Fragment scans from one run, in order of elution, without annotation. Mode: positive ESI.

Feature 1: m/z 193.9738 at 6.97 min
| m/z | rel. int. |
|---|---|
| 58.066 | 28 |
| 107.049 | 17 |
| 135.044 | 100 |
| 152.947 | 2 |
| 170.958 | 3 |
| 176.070 | 3 |

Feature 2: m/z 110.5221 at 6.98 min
| m/z | rel. int. |
|---|---|
| 56.965 | 11 |
| 60.045 | 6 |
| 69.045 | 5 |
| 72.938 | 7 |
| 77.999 | 13 |
| 79.018 | 5 |
| 87.004 | 100 |
| 88.005 | 20 |
| 88.023 | 11 |
| 90.948 | 5 |
| 96.010 | 12 |
| 97.010 | 12 |
| 97.029 | 3 |
| 99.014 | 7 |

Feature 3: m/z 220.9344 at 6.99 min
| m/z | rel. int. |
|---|---|
| 56.965 | 5 |
| 57.071 | 7 |
| 90.977 | 100 |
| 174.984 | 16 |
| 198.001 | 11 |

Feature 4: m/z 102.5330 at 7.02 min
| m/z | rel. int. |
|---|---|
| 56.965 | 100 |
| 70.013 | 7 |
| 79.018 | 36 |
| 88.024 | 18 |

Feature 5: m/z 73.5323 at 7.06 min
| m/z | rel. int. |
|---|---|
| 50.512 | 10 |
| 56.050 | 100 |
| 56.058 | 19 |
| 57.034 | 40 |
| 57.071 | 13 |
| 58.541 | 9 |
| 61.513 | 9 |
| 71.186 | 24 |
| 71.190 | 10 |

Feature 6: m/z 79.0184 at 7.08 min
| m/z | rel. int. |
|---|---|
| 54.023 | 5 |
| 57.047 | 5 |
| 61.011 | 22 |
| 63.998 | 55 |
| 71.297 | 10 |
| 71.300 | 6 |
| 75.588 | 6 |
| 79.022 | 100 |

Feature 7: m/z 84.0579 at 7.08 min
| m/z | rel. int. |
|---|---|
| 56.050 | 98 |
| 67.055 | 4 |
| 71.036 | 3 |
| 84.056 | 100 |

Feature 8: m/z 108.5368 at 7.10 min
| m/z | rel. int. |
|---|---|
| 56.050 | 5 |
| 56.966 | 8 |
| 67.055 | 17 |
| 77.001 | 16 |
| 81.071 | 5 |
| 86.007 | 100 |
| 95.012 | 17 |

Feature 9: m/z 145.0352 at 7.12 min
| m/z | rel. int. |
|---|---|
| 62.930 | 28 |
| 78.997 | 5 |
| 84.960 | 5 |
| 97.008 | 11 |
| 103.956 | 7 |
| 104.009 | 4 |
| 121.966 | 80 |
| 122.019 | 100 |
| 140.029 | 4 |
| 145.035 | 23 |

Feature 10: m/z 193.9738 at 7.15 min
| m/z | rel. int. |
|---|---|
| 58.066 | 26 |
| 107.049 | 18 |
| 135.044 | 100 |
| 152.947 | 2 |
| 170.958 | 2 |
| 176.070 | 3 |

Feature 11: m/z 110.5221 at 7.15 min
| m/z | rel. int. |
|---|---|
| 56.965 | 7 |
| 60.045 | 5 |
| 69.045 | 4 |
| 72.938 | 6 |
| 77.999 | 11 |
| 79.018 | 3 |
| 87.004 | 100 |
| 88.005 | 22 |
| 88.023 | 8 |
| 90.948 | 4 |
| 96.010 | 12 |
| 97.010 | 12 |
| 97.029 | 2 |
| 99.014 | 10 |

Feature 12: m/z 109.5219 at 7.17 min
| m/z | rel. int. |
|---|---|
| 69.045 | 2 |
| 72.938 | 4 |
| 77.999 | 12 |
| 86.007 | 4 |
| 87.004 | 100 |
| 90.948 | 3 |
| 96.010 | 11 |
| 98.014 | 3 |

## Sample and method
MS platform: Q Exactive Plus
Sample: material: backyard soil; method: C18 reverse phase, positive mode, Q Exactive Plus; extract: methanol/dichloromethane/ethyl acetate/acetonitrile 1:1:1:1; setting: city: Blue Springs; state: MO
Title: Universtiy of Oklahoma USA soils 2019
